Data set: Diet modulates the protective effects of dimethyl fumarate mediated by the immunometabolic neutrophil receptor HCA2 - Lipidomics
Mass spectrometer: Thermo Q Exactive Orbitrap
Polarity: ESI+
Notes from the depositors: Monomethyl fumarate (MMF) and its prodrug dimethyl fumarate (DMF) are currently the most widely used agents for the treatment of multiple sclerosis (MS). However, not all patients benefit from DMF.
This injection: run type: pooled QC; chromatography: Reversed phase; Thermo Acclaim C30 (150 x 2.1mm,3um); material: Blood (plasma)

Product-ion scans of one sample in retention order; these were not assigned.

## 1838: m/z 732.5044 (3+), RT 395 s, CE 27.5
1. Mz=177.1123 | int=22
2. Mz=184.0739 | int=29
3. Mz=285.7965 | int=21
4. Mz=294.9018 | int=18
5. Mz=307.2637 | int=42
6. Mz=309.2797 | int=100
7. Mz=608.1118 | int=26
8. Mz=783.9698 | int=24
9. Mz=1101.6038 | int=31
10. Mz=2053.3496 | int=26

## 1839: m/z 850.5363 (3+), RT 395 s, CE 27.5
1. Mz=184.0743 | int=68
2. Mz=309.2799 | int=76
3. Mz=310.2830 | int=10
4. Mz=667.4719 | int=100
5. Mz=791.4694 | int=31
6. Mz=822.8192 | int=11
7. Mz=832.5631 | int=12
8. Mz=1027.3204 | int=12
9. Mz=1035.6406 | int=11
10. Mz=1228.6956 | int=12

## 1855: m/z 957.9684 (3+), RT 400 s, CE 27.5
1. Mz=202.6186 | int=4
2. Mz=217.3013 | int=5
3. Mz=239.1503 | int=5
4. Mz=309.2796 | int=100
5. Mz=310.2838 | int=17
6. Mz=450.8291 | int=7
7. Mz=912.4019 | int=8
8. Mz=2259.7825 | int=8

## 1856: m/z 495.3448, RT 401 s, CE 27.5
1. Mz=75.0558 | int=32
2. Mz=91.9486 | int=100
3. Mz=92.0655 | int=37
4. Mz=146.1352 | int=36
5. Mz=440.4766 | int=41
6. Mz=461.7573 | int=44

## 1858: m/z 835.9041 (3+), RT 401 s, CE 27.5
1. Mz=177.1129 | int=9
2. Mz=184.0733 | int=12
3. Mz=207.9455 | int=6
4. Mz=209.1034 | int=6
5. Mz=290.8099 | int=6
6. Mz=309.2795 | int=100
7. Mz=310.2835 | int=28
8. Mz=317.6031 | int=7
9. Mz=528.0319 | int=9
10. Mz=570.8524 | int=9

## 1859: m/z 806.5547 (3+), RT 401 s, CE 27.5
1. Mz=184.0738 | int=100
2. Mz=185.0772 | int=5
3. Mz=309.2786 | int=28
4. Mz=310.2816 | int=7
5. Mz=476.7635 | int=4
6. Mz=661.4737 | int=5
7. Mz=763.3232 | int=5
8. Mz=812.4203 | int=5
9. Mz=878.5242 | int=6
10. Mz=1500.2821 | int=6

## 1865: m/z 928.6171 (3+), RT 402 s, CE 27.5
1. Mz=197.6479 | int=4
2. Mz=242.1708 | int=5
3. Mz=300.9998 | int=4
4. Mz=309.2793 | int=100
5. Mz=310.2837 | int=18
6. Mz=416.0194 | int=5
7. Mz=463.8794 | int=5
8. Mz=1482.2137 | int=6
9. Mz=2574.0149 | int=7

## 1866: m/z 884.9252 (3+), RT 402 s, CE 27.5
1. Mz=231.9750 | int=4
2. Mz=309.2795 | int=100
3. Mz=310.2841 | int=15
4. Mz=312.9120 | int=5
5. Mz=462.9903 | int=4
6. Mz=789.7716 | int=6
7. Mz=993.6802 | int=6
8. Mz=1516.4558 | int=6
9. Mz=2377.1890 | int=7
10. Mz=2378.0928 | int=8

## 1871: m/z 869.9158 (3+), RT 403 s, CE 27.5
1. Mz=184.0739 | int=10
2. Mz=217.8194 | int=6
3. Mz=277.1092 | int=6
4. Mz=309.2798 | int=100
5. Mz=310.2847 | int=15
6. Mz=694.3382 | int=8
7. Mz=1437.3920 | int=9
8. Mz=2279.3848 | int=10
9. Mz=2337.7842 | int=12
10. Mz=2482.2246 | int=9

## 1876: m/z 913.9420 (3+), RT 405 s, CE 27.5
1. Mz=216.5930 | int=5
2. Mz=309.2795 | int=100
3. Mz=310.2823 | int=16
4. Mz=509.6864 | int=7
5. Mz=509.7956 | int=7
6. Mz=531.8016 | int=5
7. Mz=544.6121 | int=7
8. Mz=968.1359 | int=7
9. Mz=1358.1155 | int=7
10. Mz=2079.8123 | int=7

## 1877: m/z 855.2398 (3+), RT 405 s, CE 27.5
1. Mz=184.0733 | int=37
2. Mz=207.9980 | int=22
3. Mz=283.0186 | int=14
4. Mz=309.2798 | int=100
5. Mz=310.2830 | int=15
6. Mz=670.4966 | int=12
7. Mz=912.7841 | int=11
8. Mz=1036.0819 | int=12
9. Mz=1629.0752 | int=11
10. Mz=2352.7566 | int=12

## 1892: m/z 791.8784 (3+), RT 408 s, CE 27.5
1. Mz=184.0732 | int=12
2. Mz=274.5236 | int=7
3. Mz=309.2792 | int=100
4. Mz=310.2840 | int=25
5. Mz=371.0964 | int=7
6. Mz=446.9193 | int=8
7. Mz=835.8074 | int=9
8. Mz=1124.0814 | int=10
9. Mz=1187.7115 | int=9
10. Mz=1522.8763 | int=10

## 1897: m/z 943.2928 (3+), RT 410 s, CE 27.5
1. Mz=199.8294 | int=9
2. Mz=309.2794 | int=100
3. Mz=310.2834 | int=18
4. Mz=370.6862 | int=12
5. Mz=378.4888 | int=11
6. Mz=594.8234 | int=12
7. Mz=1120.6569 | int=15
8. Mz=1444.7704 | int=14
9. Mz=2619.7585 | int=18

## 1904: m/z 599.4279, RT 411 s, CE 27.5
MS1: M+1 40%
1. Mz=91.9477 | int=30
2. Mz=91.9539 | int=45
3. Mz=150.1468 | int=15
4. Mz=297.8050 | int=14
5. Mz=473.8072 | int=15
6. Mz=599.4254 | int=100

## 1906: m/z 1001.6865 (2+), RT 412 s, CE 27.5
1. Mz=209.0090 | int=14
2. Mz=307.2641 | int=27
3. Mz=309.2803 | int=100
4. Mz=422.4526 | int=16
5. Mz=602.2812 | int=21
6. Mz=612.9922 | int=18
7. Mz=866.8742 | int=19
8. Mz=1933.1505 | int=21

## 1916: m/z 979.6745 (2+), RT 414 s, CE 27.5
1. Mz=158.0778 | int=12
2. Mz=248.5015 | int=14
3. Mz=307.2660 | int=38
4. Mz=309.2793 | int=100
5. Mz=310.2825 | int=23
6. Mz=384.1449 | int=15
7. Mz=407.7387 | int=15
8. Mz=479.1177 | int=16
9. Mz=494.8077 | int=15
10. Mz=1538.1016 | int=18

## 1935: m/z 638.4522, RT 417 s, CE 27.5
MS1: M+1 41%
1. Mz=60.0815 | int=13
2. Mz=91.9513 | int=54
3. Mz=146.9827 | int=25
4. Mz=273.1187 | int=14
5. Mz=493.0291 | int=15
6. Mz=514.4602 | int=100

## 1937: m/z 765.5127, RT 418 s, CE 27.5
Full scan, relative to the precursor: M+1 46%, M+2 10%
1. Mz=86.0967 | int=28
2. Mz=91.9483 | int=8
3. Mz=91.9543 | int=6
4. Mz=146.9822 | int=20
5. Mz=184.0744 | int=5
6. Mz=514.3849 | int=7
7. Mz=514.4609 | int=100
8. Mz=519.3594 | int=4
9. Mz=638.4553 | int=62
10. Mz=697.5263 | int=11

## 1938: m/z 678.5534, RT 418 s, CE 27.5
1. Mz=86.0967 | int=3
2. Mz=125.0002 | int=1
3. Mz=184.0741 | int=100

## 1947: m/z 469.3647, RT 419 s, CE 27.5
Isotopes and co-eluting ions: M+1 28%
1. Mz=53.0019 | int=13
2. Mz=61.0094 | int=15
3. Mz=86.0450 | int=18
4. Mz=91.9498 | int=61
5. Mz=110.0311 | int=16
6. Mz=126.0640 | int=18
7. Mz=469.3703 | int=100

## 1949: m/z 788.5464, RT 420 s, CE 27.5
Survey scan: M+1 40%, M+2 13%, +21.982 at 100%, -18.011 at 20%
1. Mz=91.9504 | int=9
2. Mz=148.0043 | int=100
3. Mz=164.9998 | int=2
4. Mz=184.0745 | int=18
5. Mz=222.7968 | int=2
6. Mz=395.2590 | int=5
7. Mz=484.2514 | int=5
8. Mz=502.2606 | int=20
9. Mz=520.2709 | int=6

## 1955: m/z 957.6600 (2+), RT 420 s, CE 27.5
1. Mz=133.0862 | int=33
2. Mz=191.8594 | int=17
3. Mz=307.2632 | int=30
4. Mz=309.2794 | int=100
5. Mz=339.9605 | int=19
6. Mz=349.6362 | int=18
7. Mz=352.8875 | int=19
8. Mz=417.9456 | int=20
9. Mz=443.0836 | int=19
10. Mz=548.3327 | int=21

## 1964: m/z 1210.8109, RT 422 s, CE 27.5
1. Mz=91.9505 | int=20
2. Mz=108.1444 | int=3
3. Mz=203.1075 | int=7
4. Mz=259.1700 | int=100
5. Mz=259.1981 | int=4
6. Mz=314.0120 | int=3
7. Mz=353.0567 | int=3
8. Mz=616.0144 | int=3
9. Mz=870.8039 | int=3
10. Mz=1001.6854 | int=3

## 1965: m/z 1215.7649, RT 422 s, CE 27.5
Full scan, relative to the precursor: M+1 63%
1. Mz=91.9512 | int=36
2. Mz=250.0078 | int=8
3. Mz=318.0470 | int=8
4. Mz=455.2379 | int=9
5. Mz=557.9749 | int=9
6. Mz=658.3535 | int=9
7. Mz=748.5159 | int=10
8. Mz=1215.7699 | int=100

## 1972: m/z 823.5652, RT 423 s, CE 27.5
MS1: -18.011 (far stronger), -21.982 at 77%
1. Mz=89.0603 | int=12
2. Mz=91.9486 | int=17
3. Mz=91.9547 | int=13
4. Mz=133.0867 | int=8
5. Mz=184.0738 | int=100
6. Mz=185.0778 | int=13
7. Mz=433.0636 | int=8
8. Mz=521.9716 | int=7
9. Mz=640.4997 | int=12
10. Mz=759.7926 | int=7

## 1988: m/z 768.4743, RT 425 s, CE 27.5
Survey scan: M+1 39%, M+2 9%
1. Mz=86.0965 | int=29
2. Mz=89.0597 | int=5
3. Mz=91.9521 | int=14
4. Mz=146.9821 | int=100
5. Mz=184.0745 | int=21
6. Mz=495.4418 | int=26
7. Mz=517.4257 | int=48
8. Mz=641.4169 | int=32
9. Mz=700.4899 | int=24
10. Mz=719.9080 | int=5

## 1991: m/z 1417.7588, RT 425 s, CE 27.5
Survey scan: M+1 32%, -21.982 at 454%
1. Mz=132.8266 | int=13
2. Mz=168.9415 | int=12
3. Mz=196.8225 | int=13
4. Mz=284.0370 | int=14
5. Mz=352.0620 | int=27
6. Mz=859.8226 | int=16
7. Mz=1087.6689 | int=44
8. Mz=1088.7035 | int=100

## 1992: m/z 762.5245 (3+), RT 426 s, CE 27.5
1. Mz=177.1129 | int=5
2. Mz=184.0738 | int=10
3. Mz=309.2794 | int=100
4. Mz=310.2826 | int=20
5. Mz=521.1048 | int=4
6. Mz=551.3050 | int=4
7. Mz=1017.9758 | int=4
8. Mz=1152.5128 | int=5
9. Mz=1747.8982 | int=4
10. Mz=2083.6719 | int=5

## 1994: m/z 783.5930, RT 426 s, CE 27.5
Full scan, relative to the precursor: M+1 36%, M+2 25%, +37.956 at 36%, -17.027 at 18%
1. Mz=86.0967 | int=6
2. Mz=91.9523 | int=13
3. Mz=156.9818 | int=4
4. Mz=184.0738 | int=100
5. Mz=185.0775 | int=28
6. Mz=186.0786 | int=19
7. Mz=202.8187 | int=4
8. Mz=289.1600 | int=4
9. Mz=540.4778 | int=5

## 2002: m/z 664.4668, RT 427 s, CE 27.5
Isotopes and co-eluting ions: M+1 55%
1. Mz=91.9505 | int=31
2. Mz=108.1072 | int=9
3. Mz=124.8778 | int=10
4. Mz=138.9607 | int=10
5. Mz=146.9821 | int=36
6. Mz=183.1330 | int=9
7. Mz=355.8236 | int=9
8. Mz=527.4987 | int=10
9. Mz=540.4787 | int=100
10. Mz=664.4615 | int=24

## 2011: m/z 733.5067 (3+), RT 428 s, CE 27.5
1. Mz=177.1116 | int=5
2. Mz=184.0738 | int=12
3. Mz=283.2631 | int=5
4. Mz=309.2795 | int=100
5. Mz=310.2848 | int=24
6. Mz=436.3531 | int=6
7. Mz=452.2007 | int=5
8. Mz=643.6420 | int=5
9. Mz=1282.1324 | int=6
10. Mz=1438.3314 | int=5

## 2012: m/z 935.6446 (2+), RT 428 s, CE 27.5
1. Mz=133.0861 | int=27
2. Mz=215.7179 | int=19
3. Mz=299.4099 | int=21
4. Mz=309.2787 | int=100
5. Mz=397.4629 | int=21
6. Mz=540.0959 | int=29
7. Mz=618.2411 | int=28
8. Mz=640.3517 | int=25
9. Mz=746.4680 | int=28
10. Mz=810.5980 | int=28

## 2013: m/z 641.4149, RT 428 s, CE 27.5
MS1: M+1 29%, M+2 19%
1. Mz=50.0194 | int=19
2. Mz=91.9519 | int=100
3. Mz=125.0977 | int=22
4. Mz=146.9823 | int=59
5. Mz=330.9706 | int=22
6. Mz=517.4181 | int=25
7. Mz=537.5497 | int=29
8. Mz=588.2027 | int=21

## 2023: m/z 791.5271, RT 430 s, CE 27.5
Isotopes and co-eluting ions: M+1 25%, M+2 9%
1. Mz=60.0525 | int=4
2. Mz=86.0967 | int=24
3. Mz=91.9540 | int=5
4. Mz=146.9823 | int=18
5. Mz=184.0755 | int=4
6. Mz=309.2803 | int=4
7. Mz=540.4767 | int=100
8. Mz=592.3837 | int=3
9. Mz=664.4703 | int=59
10. Mz=723.5409 | int=14

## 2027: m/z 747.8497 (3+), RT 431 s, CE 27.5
1. Mz=177.1129 | int=4
2. Mz=184.0739 | int=49
3. Mz=240.3590 | int=3
4. Mz=309.2797 | int=100
5. Mz=310.2822 | int=21
6. Mz=499.5245 | int=3
7. Mz=641.4661 | int=4
8. Mz=657.1026 | int=3
9. Mz=675.6047 | int=3
10. Mz=885.1432 | int=3

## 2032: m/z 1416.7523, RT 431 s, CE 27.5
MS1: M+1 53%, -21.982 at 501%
1. Mz=291.1913 | int=23
2. Mz=313.0545 | int=20
3. Mz=316.2476 | int=21
4. Mz=352.0616 | int=40
5. Mz=376.0969 | int=23
6. Mz=792.3541 | int=27
7. Mz=900.1650 | int=28
8. Mz=1087.6752 | int=100
9. Mz=1205.9058 | int=28

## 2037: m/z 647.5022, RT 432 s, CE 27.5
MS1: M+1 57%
1. Mz=67.0546 | int=66
2. Mz=81.0702 | int=95
3. Mz=91.0546 | int=64
4. Mz=91.9496 | int=100
5. Mz=93.0702 | int=46
6. Mz=95.0860 | int=81
7. Mz=105.0703 | int=59
8. Mz=119.0858 | int=69
9. Mz=133.1020 | int=57
10. Mz=184.0736 | int=86

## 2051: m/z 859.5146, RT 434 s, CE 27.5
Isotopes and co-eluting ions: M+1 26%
1. Mz=66.8854 | int=21
2. Mz=91.9495 | int=56
3. Mz=181.8699 | int=17
4. Mz=240.2166 | int=19
5. Mz=301.8125 | int=21
6. Mz=382.9829 | int=18
7. Mz=521.2950 | int=25
8. Mz=540.4775 | int=100
9. Mz=594.4626 | int=27
10. Mz=664.4662 | int=70

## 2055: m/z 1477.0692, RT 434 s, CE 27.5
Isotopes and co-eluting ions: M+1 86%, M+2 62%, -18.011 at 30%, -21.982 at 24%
1. Mz=341.8195 | int=26
2. Mz=394.6979 | int=30
3. Mz=428.8759 | int=27
4. Mz=540.4764 | int=100
5. Mz=593.4529 | int=33
6. Mz=664.4749 | int=58
7. Mz=717.4407 | int=27
8. Mz=731.4124 | int=26
9. Mz=1198.8781 | int=29
10. Mz=1208.6747 | int=28

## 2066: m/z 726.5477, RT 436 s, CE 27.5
1. Mz=81.0701 | int=3
2. Mz=86.0967 | int=32
3. Mz=91.9535 | int=3
4. Mz=95.0859 | int=3
5. Mz=146.9823 | int=100
6. Mz=184.0739 | int=3
7. Mz=188.0089 | int=3
8. Mz=521.4580 | int=27
9. Mz=543.4389 | int=41
10. Mz=667.4314 | int=11

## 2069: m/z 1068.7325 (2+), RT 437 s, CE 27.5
1. Mz=177.1122 | int=6
2. Mz=184.0741 | int=12
3. Mz=220.0048 | int=6
4. Mz=273.5862 | int=6
5. Mz=309.2793 | int=100
6. Mz=310.2829 | int=20
7. Mz=361.4027 | int=6
8. Mz=489.6819 | int=8
9. Mz=630.7449 | int=7
10. Mz=630.8531 | int=7

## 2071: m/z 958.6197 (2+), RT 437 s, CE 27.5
1. Mz=133.0857 | int=33
2. Mz=157.4215 | int=10
3. Mz=173.2876 | int=13
4. Mz=183.3777 | int=12
5. Mz=208.6851 | int=10
6. Mz=211.8440 | int=11
7. Mz=232.0535 | int=11
8. Mz=309.2799 | int=100
9. Mz=1169.2930 | int=17
10. Mz=1292.3428 | int=17

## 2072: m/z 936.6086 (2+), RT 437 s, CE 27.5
1. Mz=133.0856 | int=37
2. Mz=140.5702 | int=8
3. Mz=173.5035 | int=8
4. Mz=177.1121 | int=9
5. Mz=220.8816 | int=9
6. Mz=240.4034 | int=10
7. Mz=309.2790 | int=100
8. Mz=370.7385 | int=11
9. Mz=377.6931 | int=11
10. Mz=1377.8628 | int=17

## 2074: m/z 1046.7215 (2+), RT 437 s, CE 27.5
1. Mz=281.2483 | int=10
2. Mz=309.2796 | int=100
3. Mz=310.2816 | int=11
4. Mz=344.0657 | int=9
5. Mz=556.9274 | int=12
6. Mz=589.7908 | int=10
7. Mz=1255.8213 | int=12
8. Mz=2034.9543 | int=12

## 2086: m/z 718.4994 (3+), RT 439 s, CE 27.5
1. Mz=177.1127 | int=4
2. Mz=255.9219 | int=4
3. Mz=256.0806 | int=3
4. Mz=266.4151 | int=4
5. Mz=309.2792 | int=100
6. Mz=310.2826 | int=21
7. Mz=366.0230 | int=4
8. Mz=443.5763 | int=4
9. Mz=594.4641 | int=6
10. Mz=1185.7339 | int=5

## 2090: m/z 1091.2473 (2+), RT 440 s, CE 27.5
1. Mz=309.2801 | int=100
2. Mz=326.4690 | int=10
3. Mz=492.9695 | int=11
4. Mz=553.9948 | int=13
5. Mz=716.2988 | int=12
6. Mz=716.7170 | int=13
7. Mz=1349.3420 | int=15

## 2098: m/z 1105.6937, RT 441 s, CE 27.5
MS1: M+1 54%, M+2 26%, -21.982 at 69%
1. Mz=91.9481 | int=15
2. Mz=91.9541 | int=28
3. Mz=289.1570 | int=19
4. Mz=298.0490 | int=12
5. Mz=403.1488 | int=16
6. Mz=417.4853 | int=12
7. Mz=481.9386 | int=17
8. Mz=566.1769 | int=12
9. Mz=850.5209 | int=13
10. Mz=1105.6992 | int=100

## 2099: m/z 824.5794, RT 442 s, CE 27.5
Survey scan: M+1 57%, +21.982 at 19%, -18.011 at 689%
1. Mz=86.0967 | int=5
2. Mz=91.9533 | int=18
3. Mz=148.1940 | int=4
4. Mz=184.0741 | int=100
5. Mz=223.9305 | int=4
6. Mz=228.2260 | int=6
7. Mz=590.6912 | int=6
8. Mz=693.5994 | int=6

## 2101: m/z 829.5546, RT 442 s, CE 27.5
1. Mz=86.0971 | int=5
2. Mz=91.0971 | int=1
3. Mz=91.9535 | int=7
4. Mz=101.8627 | int=2
5. Mz=109.8565 | int=2
6. Mz=146.9825 | int=3
7. Mz=184.0740 | int=100
8. Mz=230.7819 | int=1
9. Mz=646.4895 | int=2
10. Mz=687.7447 | int=2

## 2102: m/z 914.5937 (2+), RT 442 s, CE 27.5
1. Mz=133.0858 | int=31
2. Mz=177.1126 | int=9
3. Mz=293.8825 | int=10
4. Mz=309.2795 | int=100
5. Mz=310.5427 | int=9
6. Mz=381.6018 | int=10
7. Mz=496.2927 | int=10
8. Mz=619.4706 | int=23
9. Mz=637.2427 | int=11
10. Mz=743.4714 | int=14

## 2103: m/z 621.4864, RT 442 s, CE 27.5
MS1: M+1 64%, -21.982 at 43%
1. Mz=50.9721 | int=38
2. Mz=81.0708 | int=34
3. Mz=91.9486 | int=100
4. Mz=101.0200 | int=36
5. Mz=176.0191 | int=36
6. Mz=215.0651 | int=40
7. Mz=302.0968 | int=33

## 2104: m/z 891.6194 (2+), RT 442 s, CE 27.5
1. Mz=133.0851 | int=42
2. Mz=150.4919 | int=28
3. Mz=184.0737 | int=41
4. Mz=190.5245 | int=32
5. Mz=309.2795 | int=100
6. Mz=310.3916 | int=43
7. Mz=322.9242 | int=42
8. Mz=415.4897 | int=50
9. Mz=1686.1489 | int=89

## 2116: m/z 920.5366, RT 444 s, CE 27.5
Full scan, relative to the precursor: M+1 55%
1. Mz=86.0967 | int=26
2. Mz=89.0599 | int=2
3. Mz=91.9533 | int=9
4. Mz=119.0858 | int=2
5. Mz=146.9822 | int=38
6. Mz=489.2389 | int=4
7. Mz=647.5034 | int=5
8. Mz=669.4879 | int=100
9. Mz=793.4799 | int=21
10. Mz=852.5538 | int=8

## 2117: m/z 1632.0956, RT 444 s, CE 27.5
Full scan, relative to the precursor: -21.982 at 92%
1. Mz=146.9824 | int=47
2. Mz=619.4749 | int=87
3. Mz=620.4793 | int=35
4. Mz=669.4884 | int=100
5. Mz=670.4920 | int=55
6. Mz=743.4667 | int=28
7. Mz=744.4643 | int=19
8. Mz=793.4802 | int=23
9. Mz=852.5587 | int=20
10. Mz=1619.0155 | int=14

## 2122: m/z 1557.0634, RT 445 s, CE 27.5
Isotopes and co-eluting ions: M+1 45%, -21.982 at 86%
1. Mz=124.0277 | int=23
2. Mz=146.9815 | int=100
3. Mz=184.0736 | int=65
4. Mz=225.9181 | int=28
5. Mz=309.5089 | int=39
6. Mz=336.1053 | int=38
7. Mz=461.4990 | int=38
8. Mz=619.4681 | int=46
9. Mz=669.4906 | int=88
10. Mz=1012.3865 | int=48

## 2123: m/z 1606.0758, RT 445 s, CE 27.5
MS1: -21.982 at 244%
1. Mz=146.9822 | int=62
2. Mz=240.9326 | int=35
3. Mz=392.3232 | int=50
4. Mz=494.9938 | int=45
5. Mz=593.4540 | int=56
6. Mz=619.4764 | int=64
7. Mz=669.4883 | int=100
8. Mz=1069.7766 | int=53
9. Mz=1459.0072 | int=63
10. Mz=1511.3103 | int=54

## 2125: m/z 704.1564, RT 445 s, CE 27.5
1. Mz=86.0965 | int=3
2. Mz=89.0598 | int=1
3. Mz=125.0004 | int=1
4. Mz=184.0740 | int=100
5. Mz=186.0783 | int=1
6. Mz=309.2801 | int=2

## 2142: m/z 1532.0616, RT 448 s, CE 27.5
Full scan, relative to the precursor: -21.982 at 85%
1. Mz=146.9821 | int=84
2. Mz=184.0741 | int=18
3. Mz=547.4705 | int=24
4. Mz=569.4557 | int=62
5. Mz=619.4716 | int=100
6. Mz=693.4506 | int=36
7. Mz=743.4680 | int=37
8. Mz=752.5168 | int=32
9. Mz=802.5348 | int=25
10. Mz=1522.3362 | int=11

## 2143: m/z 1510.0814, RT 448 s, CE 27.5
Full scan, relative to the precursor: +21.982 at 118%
1. Mz=122.0577 | int=2
2. Mz=125.0002 | int=3
3. Mz=151.1315 | int=2
4. Mz=184.0739 | int=100
5. Mz=240.0768 | int=2
6. Mz=519.9727 | int=2
7. Mz=780.5598 | int=2
8. Mz=1422.9358 | int=2

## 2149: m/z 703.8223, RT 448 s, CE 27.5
1. Mz=89.0598 | int=13
2. Mz=91.9519 | int=10
3. Mz=100.9347 | int=3
4. Mz=133.0860 | int=4
5. Mz=184.0740 | int=100
6. Mz=185.0777 | int=21
7. Mz=186.0789 | int=10
8. Mz=309.2798 | int=23
9. Mz=383.3094 | int=3
10. Mz=536.1917 | int=3

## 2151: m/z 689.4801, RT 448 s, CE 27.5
1. Mz=86.0966 | int=4
2. Mz=89.0600 | int=9
3. Mz=91.9499 | int=24
4. Mz=133.0863 | int=7
5. Mz=184.0740 | int=100
6. Mz=227.0884 | int=3
7. Mz=270.1309 | int=3
8. Mz=309.2799 | int=18
9. Mz=333.3405 | int=3
10. Mz=434.8395 | int=3

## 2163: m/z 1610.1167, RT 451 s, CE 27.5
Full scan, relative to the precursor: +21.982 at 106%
1. Mz=164.4927 | int=6
2. Mz=184.0739 | int=100
3. Mz=200.4386 | int=7
4. Mz=204.5935 | int=7
5. Mz=220.3536 | int=7
6. Mz=330.8561 | int=8
7. Mz=582.4239 | int=10
8. Mz=776.6970 | int=12

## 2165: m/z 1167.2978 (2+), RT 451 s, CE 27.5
1. Mz=569.4530 | int=100
2. Mz=570.4547 | int=41
3. Mz=619.4744 | int=88
4. Mz=669.4919 | int=69
5. Mz=693.4535 | int=66
6. Mz=743.4676 | int=50
7. Mz=752.5215 | int=70
8. Mz=753.5178 | int=35
9. Mz=802.5358 | int=39
10. Mz=1755.5352 | int=36

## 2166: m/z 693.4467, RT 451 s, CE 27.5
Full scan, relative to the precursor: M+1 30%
1. Mz=76.0010 | int=22
2. Mz=91.9472 | int=21
3. Mz=91.9527 | int=78
4. Mz=146.9822 | int=100
5. Mz=184.0742 | int=94
6. Mz=219.7759 | int=22
7. Mz=409.2578 | int=47
8. Mz=569.4565 | int=53

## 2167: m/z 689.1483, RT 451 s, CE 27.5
1. Mz=86.0968 | int=3
2. Mz=89.0601 | int=6
3. Mz=91.9495 | int=6
4. Mz=109.1014 | int=2
5. Mz=133.0858 | int=2
6. Mz=184.0740 | int=100
7. Mz=309.2801 | int=7
8. Mz=420.1243 | int=3
9. Mz=490.0157 | int=2

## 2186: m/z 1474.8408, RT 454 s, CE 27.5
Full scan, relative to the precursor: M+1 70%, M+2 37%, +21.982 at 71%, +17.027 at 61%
1. Mz=126.0557 | int=20
2. Mz=138.0551 | int=24
3. Mz=144.0662 | int=25
4. Mz=158.8916 | int=14
5. Mz=186.0764 | int=61
6. Mz=204.0869 | int=100
7. Mz=264.2697 | int=76
8. Mz=480.4833 | int=14
9. Mz=1206.9315 | int=15
10. Mz=1398.6514 | int=15

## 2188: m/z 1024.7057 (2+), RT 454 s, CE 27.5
1. Mz=307.9592 | int=3
2. Mz=309.2796 | int=100
3. Mz=310.2837 | int=10
4. Mz=384.3600 | int=3
5. Mz=399.4811 | int=3
6. Mz=599.6057 | int=4
7. Mz=697.8071 | int=3
8. Mz=911.2695 | int=4
9. Mz=946.1794 | int=4

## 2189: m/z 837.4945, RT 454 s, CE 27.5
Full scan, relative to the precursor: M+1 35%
1. Mz=86.0968 | int=40
2. Mz=91.9481 | int=56
3. Mz=91.9545 | int=68
4. Mz=146.9818 | int=100
5. Mz=268.7862 | int=17
6. Mz=413.9060 | int=19
7. Mz=433.3182 | int=19
8. Mz=569.4515 | int=51
9. Mz=596.4782 | int=18
10. Mz=640.0157 | int=18

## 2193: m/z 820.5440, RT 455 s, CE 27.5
1. Mz=82.9573 | int=2
2. Mz=86.0967 | int=36
3. Mz=91.9518 | int=9
4. Mz=146.9822 | int=100
5. Mz=184.0739 | int=20
6. Mz=547.4729 | int=20
7. Mz=569.4553 | int=77
8. Mz=637.4873 | int=5
9. Mz=693.4458 | int=38
10. Mz=752.5198 | int=21

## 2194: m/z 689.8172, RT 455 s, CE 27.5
1. Mz=86.0967 | int=4
2. Mz=104.1072 | int=1
3. Mz=125.0001 | int=1
4. Mz=184.0741 | int=100

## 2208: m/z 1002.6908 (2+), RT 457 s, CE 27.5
1. Mz=177.1118 | int=4
2. Mz=178.5749 | int=3
3. Mz=309.2794 | int=100
4. Mz=310.2824 | int=14
5. Mz=431.0568 | int=3
6. Mz=432.7557 | int=3
7. Mz=507.6949 | int=3
8. Mz=809.0288 | int=3
9. Mz=1520.3633 | int=4
10. Mz=1981.9429 | int=4

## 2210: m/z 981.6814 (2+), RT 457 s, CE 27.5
1. Mz=183.1153 | int=4
2. Mz=197.0396 | int=4
3. Mz=238.7623 | int=4
4. Mz=256.0844 | int=4
5. Mz=309.2794 | int=100
6. Mz=310.2819 | int=37
7. Mz=313.9193 | int=5
8. Mz=787.5052 | int=5
9. Mz=1196.3434 | int=6

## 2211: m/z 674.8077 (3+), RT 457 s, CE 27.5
1. Mz=142.9396 | int=17
2. Mz=164.0025 | int=26
3. Mz=277.5653 | int=24
4. Mz=285.1729 | int=29
5. Mz=309.2795 | int=100
6. Mz=357.5564 | int=28
7. Mz=506.6472 | int=30
8. Mz=546.6706 | int=32
9. Mz=854.8186 | int=34
10. Mz=878.6949 | int=40

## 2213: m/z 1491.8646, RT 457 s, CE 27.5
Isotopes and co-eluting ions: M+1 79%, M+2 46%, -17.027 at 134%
1. Mz=146.9823 | int=51
2. Mz=184.0757 | int=27
3. Mz=186.0766 | int=31
4. Mz=204.0873 | int=100
5. Mz=204.1044 | int=26
6. Mz=264.2695 | int=30
7. Mz=528.4766 | int=36
8. Mz=652.4647 | int=54
9. Mz=657.6577 | int=29
10. Mz=819.9001 | int=27

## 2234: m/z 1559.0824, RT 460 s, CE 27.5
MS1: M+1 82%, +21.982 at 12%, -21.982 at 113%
1. Mz=146.9821 | int=100
2. Mz=184.0742 | int=31
3. Mz=569.4611 | int=30
4. Mz=595.4736 | int=51
5. Mz=619.4732 | int=38
6. Mz=620.4770 | int=31
7. Mz=645.4899 | int=99
8. Mz=646.4930 | int=39
9. Mz=719.4725 | int=34
10. Mz=769.4813 | int=33

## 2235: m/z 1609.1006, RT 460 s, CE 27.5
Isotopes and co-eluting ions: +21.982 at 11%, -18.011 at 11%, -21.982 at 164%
1. Mz=146.9822 | int=55
2. Mz=184.0736 | int=30
3. Mz=595.4753 | int=24
4. Mz=619.4720 | int=28
5. Mz=620.4729 | int=20
6. Mz=645.4885 | int=100
7. Mz=646.4926 | int=26
8. Mz=669.4956 | int=15
9. Mz=769.4805 | int=29
10. Mz=828.5529 | int=17

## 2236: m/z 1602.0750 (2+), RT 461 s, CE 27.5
1. Mz=464.7828 | int=21
2. Mz=595.4698 | int=60
3. Mz=645.4907 | int=50
4. Mz=646.5015 | int=24
5. Mz=719.4665 | int=74
6. Mz=778.5384 | int=100
7. Mz=827.0278 | int=19
8. Mz=1402.1382 | int=25
9. Mz=1578.9780 | int=23
10. Mz=2870.4529 | int=31

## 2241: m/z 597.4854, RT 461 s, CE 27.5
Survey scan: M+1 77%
1. Mz=69.0701 | int=57
2. Mz=81.0703 | int=78
3. Mz=83.0858 | int=73
4. Mz=91.0543 | int=45
5. Mz=91.9496 | int=70
6. Mz=91.9547 | int=57
7. Mz=95.0857 | int=100
8. Mz=107.0858 | int=52
9. Mz=202.7579 | int=47
10. Mz=311.2586 | int=94

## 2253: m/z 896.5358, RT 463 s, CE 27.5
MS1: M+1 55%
1. Mz=86.0967 | int=26
2. Mz=91.9488 | int=4
3. Mz=91.9550 | int=2
4. Mz=146.9823 | int=49
5. Mz=337.2742 | int=5
6. Mz=489.2370 | int=3
7. Mz=623.5062 | int=7
8. Mz=645.4877 | int=100
9. Mz=769.4818 | int=24
10. Mz=828.5532 | int=12

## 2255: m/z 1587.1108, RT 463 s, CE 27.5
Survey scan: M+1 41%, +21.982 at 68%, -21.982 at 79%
1. Mz=146.9823 | int=19
2. Mz=184.0740 | int=100
3. Mz=185.0770 | int=5
4. Mz=595.4750 | int=10
5. Mz=596.4750 | int=11
6. Mz=597.4787 | int=6
7. Mz=645.4881 | int=14
8. Mz=646.4895 | int=20
9. Mz=647.4926 | int=12
10. Mz=770.4872 | int=5

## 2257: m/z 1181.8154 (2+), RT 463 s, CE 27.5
1. Mz=573.4900 | int=25
2. Mz=595.4713 | int=100
3. Mz=596.4764 | int=31
4. Mz=645.4883 | int=71
5. Mz=646.4893 | int=29
6. Mz=719.4672 | int=62
7. Mz=769.4844 | int=29
8. Mz=778.5406 | int=68
9. Mz=779.5425 | int=23
10. Mz=828.5627 | int=28

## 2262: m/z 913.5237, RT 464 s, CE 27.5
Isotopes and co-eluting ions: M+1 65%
1. Mz=86.0968 | int=44
2. Mz=91.9491 | int=47
3. Mz=146.9821 | int=54
4. Mz=244.2474 | int=16
5. Mz=279.8307 | int=15
6. Mz=337.2758 | int=16
7. Mz=535.9666 | int=18
8. Mz=645.4923 | int=100
9. Mz=769.4781 | int=31
10. Mz=828.5460 | int=32

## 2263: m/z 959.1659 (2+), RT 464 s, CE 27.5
1. Mz=133.0857 | int=10
2. Mz=177.1117 | int=3
3. Mz=309.2796 | int=100
4. Mz=310.2834 | int=16
5. Mz=331.1822 | int=4
6. Mz=535.5681 | int=4
7. Mz=985.5869 | int=4
8. Mz=990.2361 | int=4
9. Mz=1047.1381 | int=4
10. Mz=1488.8468 | int=5

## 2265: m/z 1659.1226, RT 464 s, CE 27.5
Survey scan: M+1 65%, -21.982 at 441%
1. Mz=146.9816 | int=43
2. Mz=233.1440 | int=19
3. Mz=346.5666 | int=21
4. Mz=521.0355 | int=29
5. Mz=645.4900 | int=100
6. Mz=646.4856 | int=35
7. Mz=669.4855 | int=41
8. Mz=670.4998 | int=26
9. Mz=670.8011 | int=30
10. Mz=1082.4017 | int=28

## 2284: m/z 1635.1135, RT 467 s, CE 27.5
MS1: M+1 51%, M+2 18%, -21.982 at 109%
1. Mz=146.9822 | int=27
2. Mz=198.0893 | int=5
3. Mz=337.2751 | int=5
4. Mz=623.5073 | int=7
5. Mz=645.4870 | int=100
6. Mz=646.4905 | int=49
7. Mz=769.4800 | int=25
8. Mz=770.4850 | int=16
9. Mz=828.5602 | int=18
10. Mz=829.5650 | int=11

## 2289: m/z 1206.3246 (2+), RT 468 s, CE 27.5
1. Mz=573.4890 | int=8
2. Mz=595.4726 | int=29
3. Mz=645.4880 | int=100
4. Mz=646.4932 | int=26
5. Mz=719.4705 | int=11
6. Mz=769.4825 | int=32
7. Mz=770.4847 | int=11
8. Mz=778.5392 | int=17
9. Mz=828.5512 | int=29
10. Mz=829.5612 | int=14

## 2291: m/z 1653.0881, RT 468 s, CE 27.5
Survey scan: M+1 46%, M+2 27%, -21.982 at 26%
1. Mz=146.9815 | int=47
2. Mz=184.0733 | int=31
3. Mz=447.4172 | int=31
4. Mz=645.4892 | int=100
5. Mz=646.4847 | int=57
6. Mz=675.0331 | int=34
7. Mz=719.4728 | int=37
8. Mz=720.4747 | int=47
9. Mz=769.4834 | int=45
10. Mz=779.5415 | int=35

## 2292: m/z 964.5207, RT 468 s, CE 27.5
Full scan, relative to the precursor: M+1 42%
1. Mz=86.0967 | int=37
2. Mz=91.9497 | int=25
3. Mz=91.9547 | int=23
4. Mz=146.9821 | int=66
5. Mz=309.2788 | int=28
6. Mz=376.4194 | int=17
7. Mz=463.0711 | int=17
8. Mz=645.4858 | int=100
9. Mz=769.4847 | int=39
10. Mz=828.5505 | int=20

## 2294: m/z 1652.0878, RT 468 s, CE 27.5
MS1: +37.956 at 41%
1. Mz=146.9815 | int=75
2. Mz=184.0728 | int=25
3. Mz=191.2549 | int=18
4. Mz=218.7762 | int=20
5. Mz=301.7586 | int=23
6. Mz=588.7183 | int=30
7. Mz=595.4725 | int=35
8. Mz=645.4893 | int=100
9. Mz=646.4862 | int=30
10. Mz=1594.1566 | int=33

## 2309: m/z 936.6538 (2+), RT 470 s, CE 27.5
1. Mz=133.0859 | int=14
2. Mz=173.2478 | int=3
3. Mz=309.2794 | int=100
4. Mz=310.2826 | int=6
5. Mz=342.8774 | int=4
6. Mz=372.5461 | int=5
7. Mz=636.8430 | int=5
8. Mz=1087.1135 | int=6
9. Mz=1186.0419 | int=7
10. Mz=1264.9812 | int=5

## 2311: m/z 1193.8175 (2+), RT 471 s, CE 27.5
1. Mz=589.9538 | int=26
2. Mz=595.4663 | int=41
3. Mz=619.4667 | int=100
4. Mz=644.6100 | int=27
5. Mz=645.4906 | int=76
6. Mz=698.4858 | int=28
7. Mz=743.4644 | int=29
8. Mz=778.5417 | int=44
9. Mz=802.5374 | int=27
10. Mz=1231.1936 | int=30

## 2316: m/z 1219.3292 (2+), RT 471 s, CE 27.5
1. Mz=182.8233 | int=15
2. Mz=208.4002 | int=17
3. Mz=553.6507 | int=23
4. Mz=621.4872 | int=26
5. Mz=645.4923 | int=100
6. Mz=769.4797 | int=39
7. Mz=828.5603 | int=48
8. Mz=1153.5948 | int=26

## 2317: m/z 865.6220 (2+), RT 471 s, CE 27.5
1. Mz=177.6969 | int=18
2. Mz=184.0739 | int=100
3. Mz=237.5179 | int=22
4. Mz=245.3891 | int=23
5. Mz=309.2806 | int=31
6. Mz=526.5701 | int=26
7. Mz=721.8237 | int=29
8. Mz=735.9546 | int=32
9. Mz=748.7910 | int=28
10. Mz=814.5982 | int=27

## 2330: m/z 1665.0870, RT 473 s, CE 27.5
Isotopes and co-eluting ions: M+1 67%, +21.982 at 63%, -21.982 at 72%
1. Mz=146.9823 | int=25
2. Mz=184.0740 | int=100
3. Mz=599.5055 | int=6
4. Mz=621.4874 | int=27
5. Mz=622.4935 | int=25
6. Mz=623.4906 | int=6
7. Mz=745.4761 | int=6
8. Mz=746.4829 | int=8
9. Mz=804.5582 | int=9
10. Mz=805.5604 | int=6

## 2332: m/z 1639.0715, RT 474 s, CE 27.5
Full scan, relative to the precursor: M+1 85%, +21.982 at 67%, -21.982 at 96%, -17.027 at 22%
1. Mz=146.9820 | int=10
2. Mz=184.0739 | int=100
3. Mz=185.0769 | int=5
4. Mz=187.5072 | int=3
5. Mz=218.6755 | int=3
6. Mz=248.6755 | int=3
7. Mz=265.8304 | int=3
8. Mz=309.2689 | int=3
9. Mz=495.2255 | int=4
10. Mz=599.5042 | int=5

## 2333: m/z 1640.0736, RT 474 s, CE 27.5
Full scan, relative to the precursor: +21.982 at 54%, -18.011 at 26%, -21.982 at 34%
1. Mz=124.9992 | int=4
2. Mz=146.9820 | int=6
3. Mz=184.0739 | int=100
4. Mz=439.6601 | int=4
5. Mz=621.4928 | int=6
6. Mz=905.3168 | int=5
7. Mz=969.4695 | int=6
8. Mz=1053.2665 | int=5
9. Mz=1498.0955 | int=5
10. Mz=1509.0883 | int=5

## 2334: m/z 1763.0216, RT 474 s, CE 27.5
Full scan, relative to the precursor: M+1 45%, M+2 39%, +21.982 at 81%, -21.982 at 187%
1. Mz=186.1653 | int=8
2. Mz=286.9916 | int=100
3. Mz=339.2922 | int=9
4. Mz=409.9651 | int=11
5. Mz=446.4797 | int=10
6. Mz=503.8943 | int=12
7. Mz=605.8145 | int=9
8. Mz=903.5027 | int=63
9. Mz=904.5085 | int=22
10. Mz=1116.6730 | int=13

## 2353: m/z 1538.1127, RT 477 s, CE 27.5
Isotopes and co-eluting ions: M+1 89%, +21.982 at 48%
1. Mz=125.0000 | int=3
2. Mz=184.0739 | int=100
3. Mz=198.0901 | int=2
4. Mz=756.5476 | int=2
5. Mz=782.5646 | int=1

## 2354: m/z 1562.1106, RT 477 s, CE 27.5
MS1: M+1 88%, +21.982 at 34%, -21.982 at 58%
1. Mz=125.0002 | int=2
2. Mz=146.9824 | int=5
3. Mz=184.0740 | int=100
4. Mz=595.4765 | int=3
5. Mz=596.4764 | int=3
6. Mz=621.4937 | int=4
7. Mz=622.4963 | int=3
8. Mz=746.4901 | int=2
9. Mz=780.5566 | int=2
10. Mz=782.5779 | int=2

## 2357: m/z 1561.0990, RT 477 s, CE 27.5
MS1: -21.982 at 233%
1. Mz=146.9823 | int=100
2. Mz=184.0738 | int=78
3. Mz=595.4709 | int=81
4. Mz=596.4755 | int=52
5. Mz=621.4853 | int=74
6. Mz=622.4889 | int=60
7. Mz=719.4680 | int=36
8. Mz=720.4703 | int=26
9. Mz=745.4837 | int=33
10. Mz=746.4863 | int=32
